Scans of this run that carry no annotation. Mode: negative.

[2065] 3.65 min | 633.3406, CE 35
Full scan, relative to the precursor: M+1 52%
292.792 (16), 227.702 (19), 173.411 (100), 173.401 (98), 129.590 (18), 105.468 (21), 80.638 (16), 80.255 (13), 78.544 (14)

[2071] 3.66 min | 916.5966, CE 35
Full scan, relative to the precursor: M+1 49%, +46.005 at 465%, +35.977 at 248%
916.597 (100), 468.526 (31), 318.012 (32), 311.155 (26), 277.179 (36), 177.897 (24)

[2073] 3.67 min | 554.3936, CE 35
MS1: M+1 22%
554.394 (100), 529.692 (15), 472.936 (16), 331.944 (16), 329.078 (15), 272.049 (14), 206.959 (14), 131.003 (14)

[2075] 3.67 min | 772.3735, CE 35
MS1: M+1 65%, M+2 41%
726.478 (49), 619.230 (29), 606.608 (26), 594.380 (100), 542.777 (23), 505.215 (23), 462.284 (37), 247.297 (24), 158.974 (95), 141.839 (18), 133.015 (18), 128.132 (17), 123.152 (16), 115.920 (39), 100.933 (49)

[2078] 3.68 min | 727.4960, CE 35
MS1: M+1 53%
387.240 (49), 330.143 (54), 293.705 (48), 281.248 (58), 172.014 (52), 135.084 (50), 112.985 (100)

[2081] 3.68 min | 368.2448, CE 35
344.959 (12), 324.091 (100), 296.097 (47), 268.066 (18), 251.998 (13), 224.076 (46), 199.045 (19), 183.049 (12), 156.997 (15), 130.850 (11)

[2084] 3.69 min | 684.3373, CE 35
676.871 (33), 506.319 (70), 505.320 (33), 469.260 (32), 201.177 (35), 123.083 (31), 119.122 (33), 112.985 (100)

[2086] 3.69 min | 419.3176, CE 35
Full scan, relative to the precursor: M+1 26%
358.753 (21), 357.281 (35), 269.123 (25), 216.942 (29), 183.082 (20), 148.956 (37), 89.024 (100), 75.972 (20), 74.903 (23)

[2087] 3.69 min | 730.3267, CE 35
684.437 (100), 594.386 (52), 552.338 (79), 494.925 (19), 462.288 (65), 158.975 (63), 132.107 (19), 115.921 (36), 100.934 (77), 98.933 (20)

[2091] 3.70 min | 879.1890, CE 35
538.578 (86), 462.414 (91), 335.721 (78), 326.164 (84), 319.752 (72), 274.063 (74), 240.125 (92), 223.027 (100), 123.121 (65), 114.992 (51), 104.088 (51), 103.996 (46)

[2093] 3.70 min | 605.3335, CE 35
419.657 (17), 400.412 (17), 312.090 (20), 248.898 (19), 158.974 (88), 115.920 (52), 112.985 (23), 100.933 (100), 93.087 (14)

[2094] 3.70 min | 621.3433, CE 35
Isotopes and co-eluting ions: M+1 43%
604.686 (34), 488.916 (35), 283.932 (32), 186.866 (39), 158.975 (81), 100.933 (100), 90.069 (30)

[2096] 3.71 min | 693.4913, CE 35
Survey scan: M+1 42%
629.518 (100), 533.356 (50), 527.100 (49), 499.790 (59), 350.682 (51), 161.034 (45)

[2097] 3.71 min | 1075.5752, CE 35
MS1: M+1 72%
974.639 (100), 534.217 (96), 509.103 (94), 274.959 (89), 273.113 (85), 156.883 (81), 120.099 (58), 115.920 (86), 103.974 (61)

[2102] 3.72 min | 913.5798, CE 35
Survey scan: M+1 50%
913.579 (100), 842.579 (11), 596.194 (11), 431.741 (10), 377.829 (11), 339.371 (11), 257.153 (22), 153.919 (7), 144.924 (7), 123.058 (7), 100.900 (5)

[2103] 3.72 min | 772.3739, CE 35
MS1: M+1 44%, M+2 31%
726.477 (56), 726.144 (29), 642.859 (30), 594.381 (100), 462.284 (72), 433.189 (32), 362.293 (30), 326.883 (25), 310.247 (30), 212.115 (28), 208.133 (26), 158.974 (69), 115.920 (49), 107.123 (18), 100.933 (76), 97.089 (14), 92.078 (15)

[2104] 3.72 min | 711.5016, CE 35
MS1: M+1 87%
703.329 (7), 342.399 (7), 320.480 (7), 175.702 (7), 173.407 (100), 112.653 (7)

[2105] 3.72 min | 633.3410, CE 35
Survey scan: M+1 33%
596.715 (100), 405.429 (94), 260.974 (82), 202.989 (79), 154.817 (96), 135.080 (96)

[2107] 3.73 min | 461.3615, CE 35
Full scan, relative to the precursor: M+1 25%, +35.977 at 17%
461.360 (7), 374.846 (4), 193.086 (100), 178.063 (34), 117.113 (5)

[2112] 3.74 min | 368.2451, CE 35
324.091 (100), 296.096 (49), 272.726 (8), 268.065 (15), 266.014 (12), 264.033 (11), 254.048 (7), 224.076 (63), 199.044 (24), 183.049 (19), 181.034 (16), 179.019 (11), 156.998 (18), 142.128 (8), 128.877 (10), 126.899 (8), 68.881 (8)

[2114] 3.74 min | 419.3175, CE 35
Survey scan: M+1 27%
399.697 (20), 357.281 (43), 176.207 (22), 156.960 (21), 148.956 (47), 119.058 (19), 89.024 (100)

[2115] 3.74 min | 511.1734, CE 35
465.168 (96), 442.416 (15), 333.072 (100), 316.279 (16), 315.061 (31), 268.955 (15), 236.778 (15), 225.999 (20), 212.982 (18), 181.093 (15), 157.872 (16), 104.079 (14), 102.956 (30)

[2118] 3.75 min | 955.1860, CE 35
813.615 (100), 354.210 (81), 299.025 (97), 253.139 (74), 223.909 (77), 191.083 (75), 160.050 (68), 131.081 (56), 123.155 (62), 108.898 (49), 107.042 (45), 105.048 (59)

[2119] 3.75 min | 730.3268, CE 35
727.879 (15), 723.398 (14), 684.437 (100), 672.815 (17), 594.386 (57), 552.338 (71), 462.288 (85), 180.792 (13), 161.071 (15), 158.975 (34), 154.196 (13), 115.921 (45), 100.934 (55)

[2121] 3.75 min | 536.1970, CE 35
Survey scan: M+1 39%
490.193 (63), 358.095 (100), 290.236 (28), 281.201 (28), 271.057 (30), 230.178 (26), 225.998 (63), 166.119 (29), 109.874 (30), 108.940 (25), 79.030 (28), 77.043 (29)

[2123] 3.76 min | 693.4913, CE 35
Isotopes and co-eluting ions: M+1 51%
674.117 (85), 635.924 (100), 629.527 (84), 591.890 (85), 502.181 (68), 233.797 (79), 179.181 (86), 141.111 (78), 123.118 (93)

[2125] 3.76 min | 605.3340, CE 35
384.872 (16), 316.941 (14), 312.977 (15), 272.046 (16), 266.042 (13), 220.928 (15), 158.975 (100), 133.848 (15), 118.093 (13), 115.920 (47), 112.985 (28), 100.933 (88), 79.938 (13)

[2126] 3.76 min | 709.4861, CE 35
632.631 (100), 627.391 (78), 545.934 (77), 237.830 (74)

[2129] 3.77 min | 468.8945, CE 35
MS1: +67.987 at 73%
423.123 (31), 405.658 (18), 364.742 (19), 333.071 (44), 321.229 (21), 248.898 (21), 223.197 (20), 183.132 (17), 180.972 (22), 117.078 (17), 115.935 (18), 112.985 (100)

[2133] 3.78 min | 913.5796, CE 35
913.580 (100), 800.807 (38), 557.524 (28), 457.932 (28), 398.869 (28), 354.219 (37), 331.303 (28), 331.277 (31), 268.861 (36), 257.153 (30), 187.221 (26), 180.974 (28), 163.982 (23), 125.116 (22), 110.100 (19), 109.954 (17), 99.066 (16)

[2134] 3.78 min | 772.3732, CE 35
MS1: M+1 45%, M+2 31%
594.381 (55), 511.217 (25), 462.282 (29), 414.171 (22), 194.915 (18), 158.974 (100), 148.983 (18), 142.037 (19), 134.107 (19), 115.920 (36), 113.879 (13), 102.887 (13), 100.933 (65)

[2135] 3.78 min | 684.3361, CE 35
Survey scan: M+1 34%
638.415 (61), 543.518 (26), 506.320 (81), 484.248 (30), 450.018 (26), 344.070 (35), 240.912 (32), 204.923 (26), 176.974 (28), 167.947 (32), 166.099 (26), 138.181 (28), 135.897 (29), 112.985 (100), 99.073 (27), 92.869 (29)

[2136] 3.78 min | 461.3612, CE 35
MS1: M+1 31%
368.403 (17), 310.858 (16), 279.887 (17), 239.178 (17), 220.211 (15), 215.183 (18), 197.972 (15), 193.086 (100), 187.185 (16)

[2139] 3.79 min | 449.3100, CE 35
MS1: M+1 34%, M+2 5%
407.351 (100), 341.304 (31), 240.193 (26), 195.219 (24), 147.844 (23), 139.076 (75), 127.039 (32), 123.028 (29), 122.139 (26)

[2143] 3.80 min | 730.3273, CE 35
684.435 (100), 609.892 (19), 607.250 (18), 594.386 (63), 552.339 (80), 551.321 (19), 515.865 (21), 462.288 (83), 379.093 (21), 158.976 (55), 123.154 (23), 115.920 (36), 100.934 (78), 88.082 (17)

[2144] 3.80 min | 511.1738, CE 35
465.168 (91), 374.846 (22), 333.072 (100), 315.061 (31), 238.930 (18), 228.014 (21), 115.947 (19), 102.956 (17), 79.980 (16)

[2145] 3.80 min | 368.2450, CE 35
334.336 (10), 324.091 (100), 296.097 (53), 268.066 (28), 266.877 (11), 265.193 (11), 254.050 (14), 226.018 (10), 224.076 (49), 199.044 (34), 183.050 (14), 181.035 (14), 156.998 (12)

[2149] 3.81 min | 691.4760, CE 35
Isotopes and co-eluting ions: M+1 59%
645.529 (100), 627.517 (67), 351.856 (16), 341.845 (17), 324.105 (17), 230.833 (16), 201.084 (15), 120.121 (15)

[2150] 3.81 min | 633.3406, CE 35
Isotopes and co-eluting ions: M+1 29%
355.726 (12), 334.283 (14), 276.377 (14), 204.551 (13), 200.222 (12), 194.371 (13), 185.739 (13), 173.405 (100), 168.416 (13), 147.343 (15), 147.335 (12), 147.326 (27), 147.317 (45), 147.306 (45), 147.298 (23), 147.289 (19), 105.634 (11), 96.675 (12), 77.854 (12)

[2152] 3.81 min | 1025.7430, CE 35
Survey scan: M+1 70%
909.883 (90), 733.830 (77), 281.247 (100), 276.321 (69), 269.975 (63), 212.879 (66), 196.957 (65), 145.950 (64), 127.945 (53)

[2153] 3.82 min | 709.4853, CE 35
603.516 (93), 405.082 (100), 306.000 (92), 297.804 (89), 286.815 (89), 240.057 (93), 220.996 (95), 211.190 (88), 123.074 (91), 102.863 (87), 90.944 (79)

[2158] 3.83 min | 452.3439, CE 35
408.354 (100), 361.742 (57), 345.184 (60), 293.956 (60), 278.318 (62), 214.147 (64), 170.874 (59), 158.158 (62), 133.073 (62), 70.934 (58)

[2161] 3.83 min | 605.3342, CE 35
475.443 (17), 450.745 (20), 443.794 (18), 384.873 (23), 384.409 (19), 288.877 (19), 283.847 (17), 199.061 (16), 195.999 (14), 158.975 (100), 145.993 (17), 115.920 (45), 112.985 (32), 100.933 (99), 95.125 (19)

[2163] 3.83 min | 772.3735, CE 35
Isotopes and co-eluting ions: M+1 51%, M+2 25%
726.477 (46), 594.380 (76), 570.514 (23), 529.538 (27), 480.233 (23), 462.284 (46), 314.048 (21), 218.164 (20), 212.140 (26), 197.960 (20), 162.140 (23), 158.974 (100), 136.066 (16), 115.920 (45), 100.933 (76), 97.940 (11), 97.936 (11)

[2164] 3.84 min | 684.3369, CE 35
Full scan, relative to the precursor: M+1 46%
567.307 (34), 506.321 (97), 498.825 (37), 497.760 (36), 320.718 (37), 251.950 (32), 224.099 (30), 166.171 (33), 148.896 (45), 139.061 (31), 134.157 (32), 134.143 (35), 113.122 (46), 112.985 (100), 101.044 (33), 87.062 (36)

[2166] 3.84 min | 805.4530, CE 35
759.616 (64), 627.520 (100), 496.448 (17), 428.861 (17), 397.010 (17), 215.194 (15), 213.754 (17), 159.896 (14), 158.974 (31), 158.072 (13), 124.881 (12), 119.024 (11), 116.926 (12), 115.920 (19), 107.879 (12), 100.933 (43), 91.123 (9), 88.091 (9)

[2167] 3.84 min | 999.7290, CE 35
830.905 (51), 399.709 (47), 376.712 (50), 270.231 (44), 255.231 (100), 184.205 (47), 116.966 (31)

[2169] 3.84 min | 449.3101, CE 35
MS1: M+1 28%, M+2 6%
407.352 (100), 342.681 (27), 295.844 (29), 255.055 (26), 193.183 (24), 139.985 (33), 139.076 (31), 127.039 (38), 83.050 (36), 74.935 (30), 66.889 (24)

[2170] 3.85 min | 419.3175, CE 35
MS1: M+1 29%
378.046 (24), 375.276 (25), 357.281 (49), 287.009 (26), 266.878 (23), 148.956 (50), 136.935 (26), 92.058 (24), 89.024 (100)

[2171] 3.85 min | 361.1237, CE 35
297.838 (10), 258.801 (8), 207.892 (8), 206.860 (9), 180.933 (8), 122.973 (9), 65.014 (8), 61.988 (100)

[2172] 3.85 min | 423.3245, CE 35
423.325 (100), 355.043 (17), 342.781 (19), 273.844 (19), 205.158 (55), 165.950 (15)

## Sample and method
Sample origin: Homo sapiens
Mass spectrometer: Obitrap ID-X Tribrid
Clinical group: deceased body donor
Material: tibial bone
Time: 2-10 days (fresh, pre-placement)
Method: HILIC, negative ESI, metabolomics
Decomposition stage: Fresh
Project: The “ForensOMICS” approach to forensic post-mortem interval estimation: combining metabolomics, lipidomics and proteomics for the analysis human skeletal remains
